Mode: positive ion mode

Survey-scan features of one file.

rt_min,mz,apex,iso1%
15.35,498.506,1.7e1,-
15.35,109.520,1.5e1,-
15.35,535.508,1.5e1,-
15.36,608.616,2.7e1,-
15.36,507.268,2.6e1,-
15.36,604.572,2.1e1,-
15.36,313.908,2.1e1,-
15.36,224.998,1.4e1,-
15.37,550.538,2.6e1,-
15.37,256.915,2.2e1,-
15.37,646.632,2.2e1,-
15.37,647.624,1.4e1,-
15.37,600.569,1.4e1,-
15.37,638.672,1.2e1,-
15.37,142.996,3.7e1,-
15.37,590.566,3.2e1,-
15.37,562.536,2.6e1,-
15.37,117.965,2.5e1,-
15.37,185.987,1.2e1,-
15.38,520.489,1.9e1,-
15.38,521.490,1.6e1,-
15.38,535.482,1.5e1,-
15.38,527.524,1.1e1,-
15.39,453.789,3.5e1,-
15.39,113.517,1.5e1,-
15.39,111.780,1.3e1,-
15.39,149.028,1.2e1,-
15.39,583.630,8.1e0,-
15.40,137.967,2.0e1,-
15.40,182.192,1.8e1,-
15.40,929.217,7.1e0,-
15.41,618.597,2.2e1,-
15.42,578.560,4.0e1,-
15.42,552.553,3.2e1,-
15.42,494.808,2.8e1,-
15.42,522.498,2.6e1,-
15.42,580.576,2.4e1,-
15.42,163.997,1.3e1,-
15.42,556.581,9.1e0,-
15.42,338.347,3.0e1,-
15.42,927.241,2.2e1,-
15.42,715.200,2.2e1,-
15.42,178.990,1.1e1,-
15.42,112.088,8.1e0,-
15.43,548.519,2.7e1,-
15.43,588.545,2.7e1,-
15.43,539.542,2.1e1,-
15.43,696.634,1.2e1,-
15.44,550.532,3.9e1,-
15.44,468.461,1.6e1,-
15.44,656.624,1.4e1,-
15.44,183.965,1.3e1,-
15.44,167.994,1.1e1,-
15.44,102.077,6.1e0,-
15.45,508.482,2.7e1,-
15.45,142.989,2.7e1,-
15.45,540.545,2.6e1,-
15.45,606.597,2.3e1,-
15.46,165.991,3.9e1,-
15.46,536.520,3.6e1,-
15.46,572.527,1.6e1,-
15.46,519.468,9.1e0,-
15.47,580.587,3.4e1,-
15.47,568.578,2.9e1,-
15.47,522.505,2.8e1,-
15.47,244.888,2.2e1,-
15.47,605.561,1.2e1,-
15.47,631.592,1.1e1,-
15.47,612.654,1.0e1,-
15.47,716.689,7.7e0,-
15.48,138.977,2.9e1,-
15.48,570.594,1.5e1,-
15.48,666.653,1.5e1,-
15.48,652.677,1.4e1,-
15.48,112.971,1.3e1,-
15.48,101.967,1.2e1,-
15.48,285.918,1.1e1,-
15.48,167.989,1.1e1,-
15.48,566.570,3.4e1,-
15.48,616.578,1.9e1,-
15.48,644.617,1.5e1,-
15.48,563.539,1.4e1,-
15.49,602.564,2.6e1,-
15.49,635.631,1.5e1,-
15.49,617.595,1.3e1,-
15.49,158.958,1.1e1,-
15.50,646.618,2.7e1,-
15.50,583.592,1.2e1,-
15.50,584.512,1.1e1,-
15.50,677.688,1.1e1,-
15.50,497.496,9.4e0,-
15.50,426.804,6.1e0,82
15.50,637.318,6.1e0,-
15.51,636.633,2.7e1,-
15.51,553.544,2.3e1,-
15.51,607.601,1.4e1,-
15.51,597.625,1.3e1,-
15.51,507.471,1.1e1,-
15.52,103.959,2.2e1,-
15.52,547.509,1.7e1,-
15.52,356.831,9.1e0,-
15.52,486.513,8.1e0,-
15.53,554.572,3.2e1,-
15.53,540.541,3.0e1,-
15.53,606.588,3.0e1,-
15.53,574.544,2.7e1,-
15.53,634.618,2.6e1,-
15.53,508.490,2.3e1,-
15.53,273.171,1.1e1,-
15.53,402.816,7.1e0,-
15.53,302.905,1.5e1,-
15.53,595.615,1.2e1,-
15.54,662.658,2.0e1,-
15.55,536.529,3.5e1,-
15.55,610.630,2.5e1,-
15.56,538.532,3.6e1,-
15.56,592.592,3.1e1,-
15.56,138.975,2.5e1,-
15.56,520.488,2.2e1,-
15.56,565.558,2.2e1,-
15.56,537.524,2.0e1,-
15.56,642.600,1.5e1,-
15.56,569.586,1.2e1,-
15.57,590.566,3.7e1,-
15.57,564.547,3.3e1,-
15.57,622.639,2.8e1,-
15.57,241.886,2.7e1,-
15.57,593.577,1.9e1,-
15.57,240.891,1.6e1,-
15.57,649.637,1.6e1,-
15.57,928.250,1.5e1,-
15.57,509.489,1.3e1,-
15.58,146.984,3.1e1,-
15.58,664.667,1.9e1,-
15.58,117.965,1.3e1,-
15.58,716.198,1.0e1,-
15.58,619.419,6.5e0,-
15.58,562.528,3.2e1,47
15.59,552.551,3.8e1,-
15.59,593.593,2.2e1,-
15.59,181.988,7.1e0,-
15.60,550.528,3.9e1,48
15.60,524.509,3.3e1,-
15.60,138.982,2.9e1,-
15.60,596.611,2.9e1,-
15.60,114.017,1.9e1,-
15.60,519.458,9.1e0,-
15.61,522.505,3.6e1,-
15.61,556.575,1.4e1,-
15.61,656.608,1.4e1,-
15.61,716.175,1.1e1,-
15.61,716.719,8.1e0,-
15.62,564.540,4.2e1,-
15.62,560.498,2.0e1,-
15.62,661.650,1.6e1,-
15.63,630.605,1.9e1,-
15.63,523.517,1.1e1,-
15.63,125.973,9.8e0,-
15.64,590.574,3.8e1,-
15.64,592.579,3.6e1,-
15.64,632.628,2.7e1,56
15.64,183.960,1.4e1,-
15.64,109.519,1.3e1,-
15.64,596.625,2.5e1,-
15.64,638.660,2.3e1,-
15.64,532.496,1.8e1,-
15.64,928.253,1.7e1,-
15.64,549.520,1.6e1,-
15.64,147.945,1.2e1,-
15.64,178.995,1.0e1,-
15.65,576.548,3.3e1,-
15.65,610.610,2.4e1,-
15.65,525.508,1.9e1,-
15.65,597.589,1.6e1,-
15.65,561.530,1.3e1,-
15.65,443.317,7.0e0,-
15.66,574.526,2.7e1,-
15.66,927.270,2.1e1,-
15.66,546.497,2.0e1,-
15.67,581.590,1.8e1,-
15.67,686.656,1.5e1,-
15.67,429.410,8.1e0,-
15.68,512.507,2.1e1,-
15.68,385.342,1.9e1,-
15.68,637.643,1.7e1,-
15.68,494.467,1.6e1,-
15.68,482.487,1.6e1,-
15.68,518.461,1.3e1,-
15.68,528.560,1.2e1,-
15.68,598.534,1.1e1,-
15.69,302.901,1.0e1,-
15.69,524.522,3.6e1,-
15.69,650.654,2.5e1,-
15.69,105.960,9.1e0,-
15.70,564.552,4.1e1,-
15.70,622.631,2.9e1,-
15.70,604.587,2.8e1,-
15.70,146.982,2.7e1,-
15.70,508.480,2.6e1,-
15.70,619.603,1.6e1,-
